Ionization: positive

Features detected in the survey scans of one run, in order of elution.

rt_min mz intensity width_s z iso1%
12.33 228.986 1.2e6 16 - -
12.33 182.985 8.5e5 63 - -
12.33 158.961 7.6e5 101 - -
12.33 200.033 2.5e5 44 - -
12.33 163.060 1.7e5 53 - -
12.39 196.017 6.2e5 76 - -
12.39 235.154 4.7e5 13 - -
12.39 167.013 3.5e5 19 - -
12.39 410.186 2.6e5 50 - -
12.39 224.990 2.5e5 19 - -
12.39 200.996 2.2e5 35 - -
12.39 249.957 2.2e5 53 - -
12.39 238.943 1.8e5 25 - -
12.44 252.180 5.8e5 19 - -
12.44 286.881 4.9e5 31 - -
12.44 257.136 4.6e5 19 - -
12.44 200.991 4.5e5 16 - -
12.44 145.342 3.0e5 41 - -
12.49 262.987 1.3e6 25 - -
12.49 199.987 1.1e6 31 - -
12.49 184.961 5.5e5 50 - -
12.49 230.982 4.2e5 25 - -
12.49 232.967 3.3e5 236 - -
12.49 232.980 3.2e5 94 - -
12.49 236.947 2.2e5 47 - -
12.49 276.897 2.0e5 41 - -
12.54 224.185 1.3e6 19 - -
12.54 184.986 1.2e6 38 - -
12.54 414.762 8.3e5 13 - -
12.54 229.141 5.8e5 16 - -
12.54 331.029 5.7e5 113 - -
12.54 259.016 5.0e5 25 - -
12.54 264.934 4.8e5 72 - -
12.54 279.945 3.5e5 31 - -
12.54 466.249 3.2e5 25 - -
12.54 217.998 3.0e5 31 - -
12.60 145.339 1.2e6 25 - -
12.60 502.080 9.0e5 25 - -
12.60 254.949 8.2e5 28 - -
12.60 145.339 7.0e5 19 - -
12.60 304.175 5.2e5 47 - -
12.60 245.993 4.2e5 31 - -
12.60 203.983 3.7e5 57 - -
12.60 158.003 3.2e5 22 - -
12.60 355.846 3.0e5 60 - -
12.60 197.992 2.9e5 25 - -
12.60 204.087 2.6e5 38 - -
12.60 421.322 2.6e5 22 - -
12.60 141.958 2.5e5 101 - -
12.60 181.014 2.4e5 82 - -
12.60 288.919 2.4e5 82 - -
12.60 327.908 1.9e5 44 - -
12.65 304.892 9.9e5 44 - -
12.65 195.993 6.4e5 53 - -
12.65 211.004 5.5e5 25 - -
12.65 382.869 2.2e5 31 - -
12.65 307.083 1.9e5 44 - -
12.65 257.928 1.8e5 22 - -
12.70 184.985 1.0e6 13 - -
12.70 284.911 6.0e5 63 - -
12.70 201.976 5.1e5 13 - -
12.70 309.131 3.8e5 113 - -
12.70 270.065 2.8e5 16 - -
12.70 253.038 2.7e5 28 - -
12.70 275.889 1.8e5 35 - -
12.70 225.996 1.8e5 28 - -
12.75 207.159 4.7e5 41 - -
12.75 189.980 3.6e5 54 - -
12.75 171.993 3.3e5 41 - -
12.75 208.162 3.1e5 19 - -
12.75 250.165 2.6e5 22 - -
12.81 145.338 1.2e6 25 - -
12.81 502.081 1.1e6 13 - -
12.81 223.988 1.0e6 47 - -
12.81 228.985 9.3e5 16 1 23
12.81 259.016 6.2e5 25 - -
12.81 258.886 4.4e5 38 - -
12.81 234.943 3.6e5 44 - -
12.81 245.115 3.4e5 19 - -
12.81 309.937 2.9e5 19 - -
12.81 319.983 2.5e5 19 - -
12.81 241.884 2.4e5 82 - -
12.86 262.987 1.3e6 25 - -
12.86 158.003 3.6e5 13 - -
12.91 207.159 1.1e6 22 - -
12.91 145.337 9.0e5 16 - -
12.91 203.056 6.7e5 13 - -
12.91 306.076 6.5e5 16 - -
12.91 167.013 5.1e5 82 - -
12.91 238.201 4.6e5 22 - -
12.96 145.337 1.3e6 19 - -
13.02 467.107 1.2e6 13 - -
13.02 565.028 1.1e6 13 - -
13.07 467.110 1.0e6 13 - -
13.07 309.227 6.4e5 16 - -
13.07 602.079 5.8e5 13 - -
13.12 369.013 6.9e5 19 - -
13.17 234.034 3.3e5 57 - -
13.17 156.990 3.0e5 107 - -
13.17 156.991 2.9e5 66 - -
